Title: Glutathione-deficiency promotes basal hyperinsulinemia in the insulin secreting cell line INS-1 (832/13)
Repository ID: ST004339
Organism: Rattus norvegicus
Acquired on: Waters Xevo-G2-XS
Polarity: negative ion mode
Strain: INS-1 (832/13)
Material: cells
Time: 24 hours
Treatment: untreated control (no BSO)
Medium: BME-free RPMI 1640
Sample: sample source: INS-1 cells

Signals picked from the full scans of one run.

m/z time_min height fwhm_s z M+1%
479.010 7.30 7.4e3 3 - -
514.039 7.30 6.8e3 3 1 19
173.092 7.30 6.2e3 3 - -
424.048 7.31 2.6e4 3 1 16
237.990 7.31 2.2e4 3 - -
285.075 7.31 1.3e4 3 - -
281.031 7.31 5.7e3 3 - -
380.059 7.31 1.5e4 3 - -
421.048 7.31 9.0e3 2 - -
457.157 7.32 7.0e3 4 - -
401.052 7.32 2.0e4 3 1 15
778.152 7.32 1.0e4 2 1 32
619.069 7.33 1.2e4 2 1 28
959.465 7.33 8.3e3 3 2 100
422.141 7.33 7.5e3 4 - -
388.569 7.33 7.3e3 2 - -
453.073 7.34 6.3e4 2 1 15
315.083 7.34 2.2e4 2 1 18
274.055 7.34 8.6e3 3 - -
212.223 7.34 8.5e3 47 - -
333.093 7.34 2.9e4 3 1 12
381.114 7.34 1.7e4 3 - -
325.183 7.35 4.1e4 10 - -
463.166 7.35 6.9e3 3 - -
346.088 7.35 1.3e4 2 1 18
196.893 7.35 6.5e3 11 - -
524.110 7.36 2.2e4 3 1 22
311.168 7.36 1.2e4 10 - -
314.880 7.36 2.3e4 12 - -
241.009 7.36 1.7e4 3 - -
374.846 7.36 1.3e4 5 1 15
326.186 7.36 7.0e3 11 - -
296.869 7.37 3.9e4 18 - -
255.235 7.37 6.8e3 2 - -
271.057 7.37 5.3e4 2 1 10
387.044 7.37 2.6e4 10 - -
289.068 7.37 2.4e4 2 - -
228.051 7.38 3.1e4 2 1 11
234.914 7.38 2.5e4 7 - -
246.061 7.38 2.0e4 3 - -
